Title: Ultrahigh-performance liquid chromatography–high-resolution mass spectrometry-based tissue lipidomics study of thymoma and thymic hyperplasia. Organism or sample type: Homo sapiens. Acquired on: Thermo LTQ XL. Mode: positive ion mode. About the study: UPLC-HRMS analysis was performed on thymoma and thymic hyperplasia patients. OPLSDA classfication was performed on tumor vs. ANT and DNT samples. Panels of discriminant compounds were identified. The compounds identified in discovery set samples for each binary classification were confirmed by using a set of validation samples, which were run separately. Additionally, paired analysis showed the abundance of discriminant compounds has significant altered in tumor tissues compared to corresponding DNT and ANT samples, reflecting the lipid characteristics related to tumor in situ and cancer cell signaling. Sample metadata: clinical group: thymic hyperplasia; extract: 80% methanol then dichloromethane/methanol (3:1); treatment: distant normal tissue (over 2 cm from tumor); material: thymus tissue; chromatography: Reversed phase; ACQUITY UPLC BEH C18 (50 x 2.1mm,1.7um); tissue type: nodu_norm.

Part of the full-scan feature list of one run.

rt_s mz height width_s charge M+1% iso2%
397 966.078 4.1e3 6 - - -
397 160.181 2.7e3 35 - - -
398 398.761 1.5e4 12 - - -
398 767.685 1.5e4 17 1 73 -
398 758.655 1.3e4 4 1 53 26
398 758.691 1.1e4 12 1 42 -
398 758.459 9.7e3 8 - - -
398 758.902 4.2e3 12 2 90 -
398 334.112 3.3e3 16 - - -
398 758.916 3.0e3 6 - - -
399 198.282 1.3e4 4 - - -
399 789.666 7.0e3 15 1 62 -
399 758.867 5.1e3 11 - - -
399 1008.515 3.8e3 10 - - -
399 758.807 3.4e3 5 - - -
399 759.751 3.3e3 9 - - -
399 758.225 2.9e3 6 - - -
399 198.200 2.5e3 51 - - -
400 780.550 4.3e4 12 1 46 -
400 759.536 1.9e4 13 1 35 -
400 874.536 1.4e4 12 1 45 -
400 189.645 1.4e4 14 2 15 -
400 698.512 1.3e4 13 - - -
400 384.337 1.2e4 44 1 31 -
400 834.599 1.2e4 13 1 60 -
400 842.520 1.1e4 11 1 45 -
400 942.523 8.6e3 8 1 59 -
400 572.441 6.9e3 15 - - -
400 189.896 6.4e3 14 - - -
400 758.363 5.9e3 10 3 155 -
400 826.543 5.4e3 12 1 69 -
400 700.571 5.0e3 8 - - -
400 172.064 5.0e3 20 - - -
400 770.060 4.5e3 7 - - -
400 189.770 4.0e3 9 - - -
400 178.159 2.7e3 24 - - -
400 742.575 2.7e3 28 - - -
400 758.292 2.6e3 7 - - -
401 777.542 1.1e4 7 2 89 -
401 796.524 8.2e3 14 1 58 -
401 759.488 6.0e3 14 - - -
401 758.323 5.6e3 7 2 87 -
401 338.333 5.3e3 8 - - -
401 846.541 4.8e3 16 1 45 -
401 758.839 4.7e3 10 - - -
401 339.332 3.8e3 13 - - -
401 759.666 3.5e3 9 - - -
401 1046.792 3.4e3 23 - - -
401 758.261 3.1e3 7 - - -
402 758.618 3.0e4 13 1 60 16
402 758.425 9.0e3 5 - - -
402 399.263 8.3e3 9 - - -
402 914.528 6.1e3 10 1 59 -
402 758.752 5.7e3 12 - - -
402 758.374 5.5e3 10 3 155 -
402 761.003 4.3e3 13 - - -
402 759.713 4.2e3 12 - - -
402 836.542 3.9e3 11 - - -
402 758.314 3.4e3 7 - - -
402 758.878 3.0e3 4 - - -
402 759.178 2.9e3 7 2 112 -
403 758.627 2.1e4 11 - - -
403 758.519 1.8e4 16 - - -
403 758.673 1.6e4 11 1 38 -
403 758.465 1.1e4 9 1 51 -
403 231.117 6.7e3 32 - - -
403 758.354 5.8e3 11 2 76 -
403 384.326 5.2e3 50 - - -
403 758.783 4.9e3 8 - - -
403 758.387 3.7e3 8 - - -
403 279.094 3.2e3 23 - - -
403 752.542 2.5e3 11 - - -
404 236.113 5.3e3 24 - - -
404 758.341 4.9e3 12 - - -
404 760.527 4.1e3 8 - - -
404 428.392 4.0e3 39 - - -
405 429.416 1.5e4 28 - - -
405 384.337 1.4e4 12 - - -
405 758.487 1.1e4 8 - - -
405 758.666 9.5e3 17 1 63 -
405 200.150 8.5e3 20 - - -
405 758.438 6.0e3 12 3 75 -
405 338.323 4.4e3 31 - - -
405 428.384 3.8e3 39 - - -
405 339.337 3.4e3 14 - - -
405 690.506 3.1e3 7 - - -
405 146.081 2.8e3 17 - - -
406 758.547 4.6e4 10 - - -
406 198.280 1.2e4 26 - - -
406 759.623 1.1e4 14 - - -
406 429.370 7.2e3 7 - - -
406 675.676 6.1e3 16 1 47 -
406 800.584 4.8e3 11 - - -
406 518.565 4.7e3 34 - - -
406 190.105 3.6e3 10 - - -
406 312.363 2.5e3 13 - - -
407 359.371 5.8e3 17 - - -
408 338.334 6.5e3 9 - - -
408 300.202 3.2e3 71 - - -
409 384.371 5.8e3 31 - - -
409 385.341 5.4e3 20 - - -
409 784.530 4.7e3 6 - - -
409 429.433 4.2e3 60 - - -
409 256.176 3.8e3 45 - - -
409 784.632 3.6e3 11 - - -
409 413.381 3.4e3 28 - - -
409 265.144 3.2e3 32 - - -
409 784.646 2.8e3 8 - - -
409 355.368 2.7e3 25 - - -
410 152.071 4.3e3 60 - - -
411 151.061 3.9e3 33 - - -
411 758.406 3.8e3 13 - - -
412 198.284 9.6e3 9 - - -
412 429.362 4.6e3 14 - - -
412 660.555 4.1e3 9 - - -
412 299.306 3.8e3 27 - - -
413 766.537 3.5e4 12 1 43 11
413 429.395 1.4e4 22 1 18 -
413 522.595 6.9e3 11 1 39 -
413 818.604 3.3e3 22 - - -
414 632.524 1.4e4 10 1 41 -
415 218.060 3.1e3 27 - - -
415 612.592 2.6e3 5 - - -
416 904.590 3.3e4 10 1 50 11
416 338.330 9.0e3 9 - - -
419 524.503 1.1e4 9 1 32 -
419 690.542 9.2e3 11 1 29 -
419 800.575 3.6e3 13 - - -
419 429.436 3.0e3 18 - - -
419 118.122 3.0e3 10 - - -
419 758.702 2.9e3 8 - - -
419 146.117 2.5e3 8 - - -
420 384.372 3.6e3 9 - - -
420 494.543 3.4e3 6 - - -
420 111.055 3.2e3 13 - - -
420 192.138 2.7e3 19 - - -
421 331.340 2.7e3 6 - - -
421 344.228 2.7e3 30 - - -
422 758.517 5.4e3 15 - - -
422 758.464 3.2e3 12 - - -
423 1157.013 6.1e3 14 1 99 -
423 200.148 6.1e3 6 - - -
423 758.457 3.8e3 11 - - -
423 286.238 3.5e3 35 - - -
423 229.199 3.2e3 15 - - -
423 128.070 3.0e3 25 - - -
423 352.321 2.7e3 15 - - -
424 775.544 6.3e3 16 - - -
424 884.840 4.8e3 10 1 67 -
424 504.381 2.7e3 8 - - -
424 307.055 2.7e3 13 - - -
425 720.553 3.9e4 13 1 38 -
425 338.332 8.3e3 6 - - -
425 758.488 4.2e3 17 - - -
426 393.291 2.5e3 30 - - -
427 717.589 1.4e4 11 1 57 -
427 384.337 1.1e4 8 - - -
427 494.586 8.1e3 12 - - -
427 784.625 4.5e3 15 1 64 -
427 273.494 3.9e3 32 - - -
427 494.530 3.0e3 9 - - -
427 738.504 2.7e3 8 - - -
428 774.542 1.6e4 12 - - -
428 198.283 1.0e4 14 - - -
428 174.128 6.3e3 12 - - -
428 758.518 5.3e3 13 - - -
428 429.349 4.9e3 12 - - -
428 168.123 4.4e3 18 - - -
428 384.327 4.0e3 17 - - -
428 784.552 4.0e3 14 1 59 -
428 767.552 3.4e3 4 - - -
428 409.017 3.3e3 28 - - -
428 966.037 3.3e3 15 - - -
428 385.361 3.2e3 30 - - -
428 775.557 2.9e3 10 - - -
428 130.122 2.8e3 37 - - -
428 146.081 2.6e3 16 - - -
428 190.106 2.5e3 46 - - -
429 760.597 5.0e3 10 - - -
429 722.559 3.4e3 14 - - -
429 444.398 3.0e3 38 - - -
429 884.855 2.9e3 10 - - -
431 717.561 4.9e3 11 - - -
431 618.269 2.8e3 16 - - -
432 792.589 2.4e4 15 1 53 11
432 218.060 2.6e3 54 - - -
432 664.458 2.6e3 31 - - -
433 384.336 1.2e4 32 1 33 -
433 284.331 3.3e3 86 - - -
433 384.376 2.8e3 20 - - -
433 429.363 2.6e3 6 - - -
434 746.568 1.9e4 15 1 38 -
434 339.336 3.1e3 9 - - -
434 124.039 2.7e3 31 - - -
435 200.150 6.5e3 5 - - -
435 429.426 3.5e3 15 - - -
435 812.541 3.0e3 23 1 59 -
435 102.132 2.7e3 7 - - -
435 181.101 2.5e3 11 - - -
436 429.397 1.4e4 15 1 15 -
